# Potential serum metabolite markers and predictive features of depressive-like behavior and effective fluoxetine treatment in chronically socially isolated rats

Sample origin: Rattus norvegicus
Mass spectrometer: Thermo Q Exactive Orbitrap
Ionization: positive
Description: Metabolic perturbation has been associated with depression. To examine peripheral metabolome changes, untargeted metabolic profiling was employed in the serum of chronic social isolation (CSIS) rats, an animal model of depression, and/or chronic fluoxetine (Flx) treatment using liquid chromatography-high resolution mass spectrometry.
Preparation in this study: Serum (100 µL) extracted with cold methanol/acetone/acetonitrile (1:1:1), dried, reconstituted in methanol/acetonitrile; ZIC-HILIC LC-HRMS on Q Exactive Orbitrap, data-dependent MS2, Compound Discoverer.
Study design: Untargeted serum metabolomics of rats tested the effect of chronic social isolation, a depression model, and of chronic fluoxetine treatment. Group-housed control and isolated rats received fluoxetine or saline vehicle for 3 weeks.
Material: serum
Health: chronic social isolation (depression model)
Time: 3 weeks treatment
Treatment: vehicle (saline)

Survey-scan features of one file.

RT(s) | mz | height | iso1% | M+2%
1730 | 105.0446 | 2.5e4 | - | -
1733 | 104.1068 | 1.5e6 | - | -
1733 | 110.5216 | 3.6e4 | - | -
1737 | 88.0392 | 5.3e5 | - | -
1737 | 74.0964 | 5.0e5 | - | -
1740 | 92.0368 | 2.8e4 | - | -
1740 | 786.5977 | 1.8e4 | - | -
1744 | 60.0446 | 1.4e6 | - | -
1744 | 83.0521 | 1.2e5 | - | -
1747 | 84.0573 | 9.7e5 | - | -
1747 | 83.0458 | 4.0e4 | - | -
1751 | 61.0398 | 6.8e5 | 2 | -
1751 | 84.0609 | 4.2e4 | - | -
1754 | 83.0802 | 7.5e4 | - | -
1757 | 133.0632 | 2.7e4 | - | -
1757 | 186.9298 | 1.8e4 | - | -
1761 | 84.0806 | 6.8e5 | - | -
1761 | 83.0684 | 1.5e5 | - | -
1761 | 83.0513 | 1.2e5 | - | -
1764 | 84.0573 | 7.7e5 | - | -
1764 | 83.0404 | 7.6e4 | - | -
1768 | 74.0964 | 5.1e5 | - | -
1768 | 116.0705 | 4.7e5 | - | -
1768 | 230.9146 | 2.8e4 | - | -
1771 | 102.0660 | 1.6e5 | - | -
1775 | 84.0573 | 8.2e5 | - | -
1775 | 83.0687 | 8.4e4 | - | -
1775 | 83.0806 | 6.4e4 | - | -
1781 | 88.0392 | 6.8e5 | - | -
1781 | 61.0398 | 6.0e5 | - | -
1781 | 67.0417 | 1.8e5 | - | -
1781 | 83.0694 | 7.6e4 | - | -
1781 | 156.0419 | 2.5e4 | - | -
1781 | 162.1122 | 1.8e4 | - | -
1785 | 83.0814 | 4.6e4 | - | -
1785 | 225.9592 | 2.2e4 | - | -
1792 | 90.0548 | 3.8e5 | - | -
1792 | 61.0399 | 3.5e5 | - | -
1795 | 72.0808 | 1.1e5 | - | -
1795 | 81.0471 | 4.6e4 | - | -
1799 | 104.1068 | 7.8e5 | - | -
1809 | 106.0524 | 3.5e4 | - | -
1809 | 133.0632 | 1.9e4 | - | -
1817 | 342.3360 | 5.0e5 | 21 | -
1817 | 370.3672 | 2.5e5 | 27 | -
1817 | 366.3359 | 2.4e5 | 25 | -
1817 | 390.3358 | 1.3e5 | 30 | -
1817 | 118.1225 | 1.0e5 | - | -
1817 | 368.3516 | 9.5e4 | - | -
1817 | 283.2626 | 1.9e4 | - | -
1817 | 340.3198 | 1.8e4 | - | -
1820 | 144.9820 | 1.3e6 | - | -
1820 | 104.1069 | 1.3e6 | - | -
1820 | 118.0861 | 6.5e5 | - | -
1820 | 146.9802 | 5.5e5 | - | -
1820 | 130.0861 | 3.9e5 | - | -
1820 | 67.0417 | 1.6e5 | - | -
1820 | 356.3517 | 2.9e4 | - | -
1820 | 129.1385 | 1.8e4 | - | -
1824 | 88.0392 | 5.0e5 | - | -
1827 | 60.0446 | 4.4e5 | - | -
1831 | 82.0481 | 2.3e5 | - | -
1848 | 106.0525 | 3.4e4 | - | -
1852 | 88.0392 | 5.8e5 | - | -
1852 | 64.0160 | 1.9e5 | - | -
1855 | 104.1069 | 6.7e5 | - | -
1855 | 108.0681 | 3.6e5 | - | -
1855 | 61.0398 | 3.1e5 | - | -
1855 | 72.0808 | 1.2e5 | - | -
1866 | 88.0392 | 6.0e5 | - | -
1866 | 132.1018 | 6.0e5 | - | -
1866 | 90.0549 | 4.2e5 | - | -
1866 | 130.0861 | 3.6e5 | - | -
1866 | 61.0399 | 3.1e5 | - | -
1866 | 106.0525 | 3.6e4 | - | -
1866 | 133.0633 | 2.0e4 | - | -
1870 | 118.0861 | 5.9e5 | - | -
1870 | 60.0446 | 4.2e5 | - | -
1870 | 74.0964 | 3.9e5 | - | -
1877 | 132.1018 | 5.3e5 | - | -
1877 | 100.0793 | 1.9e4 | - | -
1884 | 88.0392 | 5.9e5 | - | -
1884 | 146.9802 | 5.8e5 | - | -
1888 | 104.1069 | 7.9e5 | - | -
1888 | 83.0520 | 5.1e4 | - | -
1895 | 84.0573 | 3.6e5 | - | -
1902 | 104.1069 | 5.0e5 | - | -
1902 | 60.0446 | 4.1e5 | - | -
1902 | 81.0424 | 4.3e4 | - | -
1902 | 83.0805 | 3.6e4 | - | -
1902 | 84.0609 | 2.0e4 | - | -
1909 | 84.0573 | 3.7e5 | - | -
1923 | 130.0862 | 3.6e5 | - | -
1926 | 132.1018 | 5.7e5 | - | -
1926 | 74.0964 | 3.5e5 | - | -
1926 | 72.0808 | 9.7e4 | - | -
1926 | 133.0632 | 1.8e4 | - | -
1930 | 104.1069 | 7.6e5 | - | -
1930 | 98.0599 | 2.5e5 | - | -
1930 | 67.0417 | 1.4e5 | - | -
1937 | 83.0686 | 7.4e4 | - | -
1937 | 83.0532 | 5.2e4 | - | -
1944 | 88.0392 | 6.9e5 | - | -
1944 | 130.0861 | 3.9e5 | - | -
1944 | 108.0681 | 3.7e5 | - | -
1944 | 84.0806 | 2.1e5 | - | -
1948 | 144.9820 | 1.3e6 | - | -
1948 | 146.9802 | 5.5e5 | - | -
1951 | 132.1018 | 4.9e5 | - | -
1951 | 64.0160 | 1.6e5 | - | -
1973 | 144.9820 | 1.3e6 | - | -
1973 | 61.0398 | 2.6e5 | - | -
